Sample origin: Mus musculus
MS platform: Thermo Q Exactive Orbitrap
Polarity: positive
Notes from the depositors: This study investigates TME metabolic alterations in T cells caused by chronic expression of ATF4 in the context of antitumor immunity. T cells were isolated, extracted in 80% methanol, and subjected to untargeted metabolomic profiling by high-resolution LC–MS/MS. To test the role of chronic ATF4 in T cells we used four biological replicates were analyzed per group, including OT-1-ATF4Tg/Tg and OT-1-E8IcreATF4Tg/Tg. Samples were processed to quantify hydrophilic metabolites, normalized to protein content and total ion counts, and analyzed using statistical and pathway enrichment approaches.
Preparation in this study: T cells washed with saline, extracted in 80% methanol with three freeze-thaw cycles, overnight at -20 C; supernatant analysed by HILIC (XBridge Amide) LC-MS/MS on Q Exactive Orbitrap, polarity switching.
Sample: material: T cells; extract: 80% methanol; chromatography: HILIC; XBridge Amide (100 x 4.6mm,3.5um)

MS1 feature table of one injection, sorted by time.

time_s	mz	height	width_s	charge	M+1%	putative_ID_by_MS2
748	516.9863	3.6e6	38	-	-
748	620.9704	3.6e6	34	-	-
748	456.9652	2.9e6	38	1	13
748	608.9905	1.8e6	28	1	11
748	731.9938	1.1e6	20	-	-
748	485.9862	1.0e6	26	-	-
748	690.9921	1.0e6	28	2	57
748	497.9664	6.4e5	33	-	-
748	66.3335	6.3e5	21	-	-
748	172.9795	6.1e5	44	-	-
748	336.9852	6.0e5	39	-	-
750	538.9685	4.8e6	34	1	13
750	526.9878	3.0e6	30	-	-
750	567.9887	2.6e6	23	-	-
750	186.9864	1.5e6	44	-	-
750	720.0130	1.0e6	18	-	-
750	638.0107	1.0e6	20	2	54
750	579.9695	9.3e5	25	-	-
750	517.0116	8.2e5	30	-	-
750	527.4897	8.2e5	30	-	-
750	661.9719	6.4e5	23	2	40
750	609.4914	6.2e5	21	-	-
750	350.9784	6.2e5	34	-	-
751	292.9591	1.3e7	46	-	-
751	226.9876	1.2e7	48	-	-
751	162.9507	6.3e5	51	-	-
751	622.9493	5.7e5	46	-	-
751	703.9760	5.3e5	34	-	-
753	62.9819	2.3e6	12	-	-
755	128.9534	1.7e7	56	1	1
755	376.9413	7.0e5	51	-	-
755	147.9979	5.8e5	59	-	-
756	64.0159	3.8e7	8	-	-
756	83.0603	3.3e6	13	-	-
756	120.9661	2.7e6	23	-	-
756	106.9714	1.3e6	61	-	-
756	250.9488	1.3e6	13	-	-
756	210.9563	1.2e6	13	-	-
756	294.9382	7.8e5	13	-	-
758	118.0861	5.9e6	13	-	-	C5H12NO2+
758	122.0811	2.0e6	86	-	-
760	144.9273	1.5e6	17	-	-
760	168.9458	6.6e5	12	-	-
761	132.1018	2.4e7	38	-	-
761	146.1650	1.7e7	7	1	8	spermidine, C7H19N3 [M+H]+
761	89.1072	4.9e5	201	-	-	C4H13N2+
763	158.1650	9.6e5	34	-	-
763	72.0808	8.5e5	256	1	4
763	129.1385	6.0e5	24	1	8
763	203.2227	6.0e5	20	1	10
765	551.9684	5.6e5	29	1	14
766	79.9896	8.8e5	29	-	-
768	132.1018	2.6e7	10	1	6
768	166.0861	3.3e6	10	-	-	C9H11NO2 [M+H]+
768	529.9848	1.4e6	31	-	-
770	122.0811	1.8e6	32	-	-
777	118.0862	6.0e6	10	-	-	C5H12NO2+
777	90.0549	1.1e6	27	-	-
778	83.0603	3.2e6	9	-	-
778	171.1489	9.7e5	10	-	-
778	116.0706	7.1e5	12	-	-
785	83.0603	3.1e6	12	-	-
787	508.0023	4.5e6	27	1	11
787	146.0810	1.1e6	29	-	-
787	525.0290	9.5e5	17	1	10
789	132.1018	2.5e7	7	1	7
789	118.0862	6.3e6	7	-	-
789	166.0861	3.5e6	29	-	-	C9H11NO2 [M+H]+
789	171.1490	9.8e5	12	-	-
789	116.0706	7.4e5	10	-	-
789	60.0446	5.1e5	293	1	3
795	90.0549	1.0e6	14	-	-
795	506.9575	7.3e5	17	1	10
795	116.0706	7.0e5	10	-	-
801	132.1018	2.6e7	12	-	-
801	118.0862	6.5e6	12	-	-	C5H12NO2+
802	146.1650	5.3e6	14	-	-	spermidine, C7H19N3 [M+H]+
804	83.0604	2.7e6	12	-	-
806	123.0552	1.0e6	91	-	-	C6H6N2O [M+H]+
806	150.0581	9.3e5	16	-	-	Methionine, C5H11NO2S [M+H]+
806	116.0706	7.2e5	16	-	-
808	105.0423	1.2e6	36	-	-
808	79.9896	6.4e5	108	-	-
809	122.0811	1.8e6	78	-	-
809	613.1573	1.3e6	17	1	22
814	502.0018	3.2e6	16	1	10
814	484.9748	4.8e5	16	-	-
816	83.0603	3.1e6	21	-	-
821	132.1018	2.7e7	33	-	-
830	483.9911	1.4e6	14	1	10
832	133.1051	1.8e6	28	-	-
832	90.0549	1.1e6	36	-	-
832	150.0581	9.3e5	35	-	-	Methionine, C5H11NO2S [M+H]+
839	146.1650	9.6e6	21	-	-	spermidine, C7H19N3 [M+H]+
839	146.0810	1.2e6	21	-	-
839	171.1490	1.1e6	45	-	-
839	134.0809	5.4e5	93	-	-
851	523.9974	9.0e5	12	-	-
853	146.0811	1.2e6	37	-	-
856	132.1018	2.6e7	9	-	-
856	83.0603	2.9e6	45	-	-
860	105.0423	6.3e5	17	-	-
863	123.0552	1.0e6	37	-	-	C6H6N2O [M+H]+
870	86.0963	1.5e6	24	-	-
870	171.1490	1.1e6	37	-	-
870	90.0549	1.1e6	37	-	-
875	132.1018	2.7e7	17	1	7
875	146.1650	1.0e7	30	1	8	spermidine, C7H19N3 [M+H]+
875	118.0862	7.1e6	30	-	-	C5H12NO2+
877	105.0423	5.3e5	80	-	-
882	86.0963	1.5e6	21	-	-
889	83.0603	2.4e6	7	-	-
893	83.0603	2.6e6	10	-	-
901	83.0603	2.6e6	7	-	-
912	133.1051	1.9e6	184	-	-
912	79.9896	5.4e5	28	-	-
914	90.0549	1.1e6	17	-	-
914	116.0706	7.1e5	162	-	-	C5H10NO2+
935	83.0603	2.5e6	16	-	-
945	83.0603	2.6e6	10	-	-
945	74.0964	7.4e5	217	-	-
947	123.0552	1.1e6	61	-	-	C6H6N2O [M+H]+
947	90.0549	1.0e6	40	-	-
948	122.0811	1.6e6	330	-	-
948	86.0963	1.6e6	45	-	-
959	146.0811	1.4e6	96	-	-
961	83.0603	2.6e6	28	-	-
962	86.0963	1.6e6	9	-	-
964	157.1697	6.9e6	49	1	10
964	81.0447	9.0e5	16	-	-
971	118.0862	7.2e6	101	-	-	C5H12NO2+
971	134.0809	6.1e5	137	-	-
973	86.0963	1.5e6	31	-	-
981	134.0809	6.2e5	7	-	-
985	81.0447	8.6e5	50	-	-
987	158.1650	9.1e5	21	-	-
997	83.0603	2.3e6	24	-	-
997	60.0446	4.9e5	64	-	-
999	132.1018	2.9e7	250	-	-	C6H14NO2+
999	150.0581	1.0e6	300	-	-	Methionine, C5H11NO2S [M+H]+
999	134.0809	6.9e5	45	-	-
1004	116.0706	7.5e5	252	-	-	C5H10NO2+
1007	83.0603	2.2e6	12	-	-
1014	72.0808	8.3e5	175	-	-
1016	175.1187	5.5e6	29	1	5	Arginine, C6H14N4O2 [M+H]+
1016	86.0964	1.6e6	21	-	-
1018	83.0603	2.3e6	14	-	-
1028	147.1126	6.3e5	43	-	-	C6H15N2O2+
1035	134.0809	6.5e5	7	-	-
1042	83.0603	2.2e6	7	-	-
1042	86.0963	1.5e6	36	-	-
1044	123.0552	1.1e6	120	-	-	C6H6N2O [M+H]+
1058	166.0860	3.6e6	7	-	-	C9H11NO2 [M+H]+
1058	134.0809	6.5e5	24	-	-
1059	83.0603	2.2e6	5	-	-
1065	86.0963	1.5e6	31	-	-
1070	166.0860	3.8e6	87	-	-	C9H11NO2 [M+H]+
1078	118.0861	7.2e6	173	-	-	C5H12NO2+
1078	184.0730	3.7e6	95	-	-	C5H15NO4P [M]+
1078	83.0603	2.4e6	19	-	-
1080	81.0447	8.4e5	69	-	-
1085	134.0809	7.3e5	28	-	-
1089	129.1386	5.2e5	81	-	-
1106	83.0603	2.9e6	38	-	-
1106	134.0809	7.7e5	12	-	-
1118	74.0964	1.1e6	144	-	-
1120	171.1489	1.2e6	293	-	-
1122	123.0552	1.0e6	50	-	-	C6H6N2O [M+H]+
1131	88.0756	6.6e5	285	-	-
1137	134.0809	8.5e5	54	-	-
1139	81.0447	9.1e5	54	-	-
1150	83.0602	3.3e6	7	-	-
1150	88.0756	7.1e5	19	-	-
1150	79.9896	6.7e5	224	-	-
1151	166.0860	2.6e6	19	-	-	C9H11NO2 [M+H]+
1155	90.0549	8.0e5	40	-	-
1157	118.0861	6.7e6	16	-	-
1158	83.0603	3.6e6	19	-	-
1158	74.0964	1.3e6	38	-	-
1158	123.0552	9.5e5	19	-	-	C6H6N2O [M+H]+
1158	79.9896	7.4e5	9	-	-
1158	150.0581	7.3e5	89	-	-	Methionine, C5H11NO2S [M+H]+
1160	81.0447	9.5e5	17	-	-
1167	74.0963	1.4e6	9	-	-
1167	134.0809	8.2e5	36	-	-
1167	88.0756	7.2e5	17	-	-
1169	83.0602	3.5e6	9	-	-
1169	79.9896	7.3e5	14	-	-
1172	118.0861	6.2e6	31	-	-
1177	83.0603	3.5e6	7	-	-
1183	74.0600	8.0e5	447	-	-
1184	123.0552	9.0e5	31	-	-	C6H6N2O [M+H]+
1184	72.0808	6.3e5	163	-	-
1186	166.0860	2.4e6	21	-	-	C9H12NO2+
1188	83.0603	4.0e6	24	-	-
1195	81.0447	9.9e5	49	-	-
1195	88.0756	7.9e5	31	-	-
1195	79.9896	7.6e5	24	1	3
1195	90.0549	7.2e5	7	-	-
1196	90.0913	6.2e5	104	-	-
1200	74.0964	1.5e6	12	-	-
1202	118.0861	5.8e6	54	-	-
1202	83.0603	3.9e6	21	-	-
1202	90.0549	6.5e5	110	-	-
1205	83.0603	3.5e6	10	-	-
1207	134.0810	7.5e5	144	-	-
1216	146.1649	2.6e7	405	1	0	spermidine, C7H19N3 [M+H]+
1216	147.1682	1.9e6	405	1	3
1216	129.1385	9.4e5	146	1	7
1219	165.0507	8.1e5	80	1	4
1221	74.0964	1.8e6	17	-	-
1223	146.0811	3.1e6	280	1	7
1224	125.0709	1.5e6	666	1	7	C6H9N2O+
1224	88.0756	1.1e6	56	-	-
1226	83.0604	1.9e6	10	-	-
1228	74.0964	2.0e6	9	-	-
1237	74.0600	9.8e5	124	-	-
1238	171.1489	1.7e6	322	-	-
1244	60.0446	1.3e6	124	-	-
1249	123.0552	1.2e6	126	-	-	C6H6N2O [M+H]+
1254	60.0446	1.3e6	12	-	-
1261	118.0862	4.3e6	73	-	-
1261	88.0756	1.0e6	25	-	-
1263	60.0446	1.4e6	30	-	-
1263	166.0861	1.2e6	61	-	-	C9H11NO2 [M+H]+
1265	74.0964	1.8e6	18	-	-
1283	74.0964	1.8e6	9	-	-
1283	83.0603	1.4e6	9	-	-
1288	132.1018	1.1e7	157	-	-	C6H14NO2+
1295	74.0964	2.2e6	37	-	-
1295	83.0603	1.5e6	14	-	-
1295	60.0446	1.2e6	126	-	-
1315	74.0964	1.9e6	7	-	-
1320	74.0964	1.8e6	9	-	-
1322	166.0861	8.6e5	13	-	-	C9H11NO2 [M+H]+
1331	118.0861	3.1e6	15	-	-
1331	166.0860	8.6e5	15	-	-	C9H11NO2 [M+H]+
1333	74.0600	8.0e5	198	-	-
1335	88.0756	8.6e5	15	-	-
1338	74.0964	1.9e6	25	-	-
1338	83.0603	1.8e6	15	-	-
1340	123.0552	9.1e5	27	-	-	C6H7N2O+
1340	122.0963	5.4e5	212	-	-	C8H12N+
1349	83.0603	1.7e6	11	-	-
1360	118.0861	2.9e6	47	-	-
1365	74.0963	2.1e6	38	-	-
1365	123.0552	7.3e5	65	-	-	C6H6N2O [M+H]+
1382	122.0963	5.5e5	33	-	-	C8H12N+
1391	88.0756	8.2e5	18	-	-
1393	74.0963	2.2e6	11	-	-
1398	88.0756	8.0e5	7	-	-
1405	74.0963	2.1e6	29	-	-
1409	118.0861	2.4e6	18	-	-
1424	118.0862	2.5e6	26	-	-
1424	83.0603	2.3e6	7	-	-
1424	88.0756	8.1e5	44	-	-
1425	74.0964	2.2e6	26	-	-
1429	83.0603	2.4e6	22	-	-
1429	79.9896	8.9e5	44	-	-
1436	122.0963	6.2e5	53	-	-	C8H12N+
1436	123.0552	6.1e5	60	-	-
1444	83.0603	2.1e6	9	-	-
1445	83.0603	2.3e6	11	-	-
1458	88.0756	7.3e5	26	-	-
1460	118.0861	2.3e6	22	-	-
1471	118.0861	2.1e6	57	-	-
1478	83.0603	9.1e6	9	-	-
1480	79.9897	1.1e6	57	-	-
1480	105.0423	5.7e5	69	1	5
1486	83.0603	1.7e7	9	-	-
1489	81.0447	4.0e6	18	-	-
1489	122.0963	9.7e5	61	-	-	C8H12N+
1489	139.1228	5.9e5	38	1	10
1493	88.1120	9.8e5	33	-	-
1494	84.0636	1.5e6	21	-	-
1500	81.0447	5.7e6	9	-	-
1500	74.0964	4.9e6	9	-	-
1502	95.0603	3.7e6	6	-	-	C5H7N2+
1502	181.1333	2.4e6	49	1	9	C10H17N2O+
1502	167.1177	2.1e6	47	1	9	C9H15N2O+
1502	69.0448	1.1e6	48	1	3
1502	84.0806	1.0e6	50	-	-	C5H10N+
1502	160.0755	5.2e5	278	-	-
1502	83.0603	3.2e7	2	-	-
1502	90.0913	1.2e6	32	1	5
1504	81.0448	5.6e6	2	-	-
1504	74.0964	4.8e6	7	-	-
1504	100.1120	5.6e5	45	-	-	C6H14N+
1505	81.0447	5.6e6	2	-	-
1506	83.0603	2.4e7	3	-	-
1507	90.0912	1.3e6	23	-	-
1507	88.0756	1.3e6	53	-	-	C4H10NO+
1507	122.0963	7.0e5	16	-	-	C8H12N+
1509	81.0447	7.7e6	7	1	5
1512	83.0602	3.0e7	4	-	-
1512	74.0964	3.8e6	7	-	-
1513	81.0447	8.6e6	8	-	-
1515	88.1120	5.3e5	8	-	-
1517	74.0964	3.2e6	8	-	-
1520	84.0806	5.1e5	7	-	-
1521	81.0447	9.1e6	10	-	-
1521	132.1018	7.4e6	53	-	-	C6H14NO2+
1523	83.0602	3.4e7	3	-	-
1525	81.0447	9.5e6	5	-	-
1526	83.0602	3.6e7	6	-	-
1526	74.0964	2.3e6	8	-	-
1527	74.0600	6.0e5	13	-	-
1530	81.0447	9.9e6	9	-	-
1531	95.0603	6.7e6	28	-	-	C5H7N2+
1531	74.0964	2.1e6	8	-	-
1531	104.1068	7.4e5	2	-	-
1532	74.0963	2.0e6	2	-	-
1534	83.0602	4.0e7	2	1	5
1535	104.1069	5.8e5	3	-	-
1535	83.0603	3.7e7	2	1	5
1537	118.0861	2.7e6	14	-	-
1537	88.0756	6.4e5	16	-	-	C4H10NO+
1538	125.0708	1.5e6	34	-	-	C6H9N2O+
1540	79.9897	1.2e6	24	-	-
1542	81.0447	1.0e7	4	-	-
1542	95.0602	7.2e6	4	-	-	C5H7N2+
1542	104.1068	8.4e5	6	-	-
1544	83.0602	3.9e7	3	-	-
1544	79.9897	1.4e6	5	-	-
1544	118.0861	2.7e6	7	-	-
1545	81.0447	1.0e7	2	-	-
1545	132.1017	9.1e6	22	-	-	C6H14NO2+
1545	122.0811	7.7e5	37	-	-
1546	74.0964	1.8e6	5	-	-
1547	95.0603	5.4e6	3	-	-
1548	81.0447	1.0e7	4	-	-
1548	118.0861	2.7e6	4	-	-
1548	95.0602	6.7e6	7	-	-
1548	124.0868	5.9e6	36	-	-	C6H10N3+
1548	104.1068	4.7e5	2	-	-
1549	60.0446	5.1e5	22	-	-
1551	81.0447	1.1e7	4	-	-
1551	79.9897	1.5e6	3	-	-
1551	74.0964	1.8e6	5	-	-
1552	125.0708	1.3e6	5	-	-	C6H9N2O+
1552	88.0756	5.4e5	5	-	-
1553	83.0602	4.1e7	9	1	0
1553	79.9897	1.6e6	5	-	-
1554	81.0447	1.0e7	4	-	-
1556	88.0755	5.2e5	4	-	-	C4H10NO+
1557	81.0447	1.1e7	2	-	-
1559	81.0447	1.0e7	2	-	-
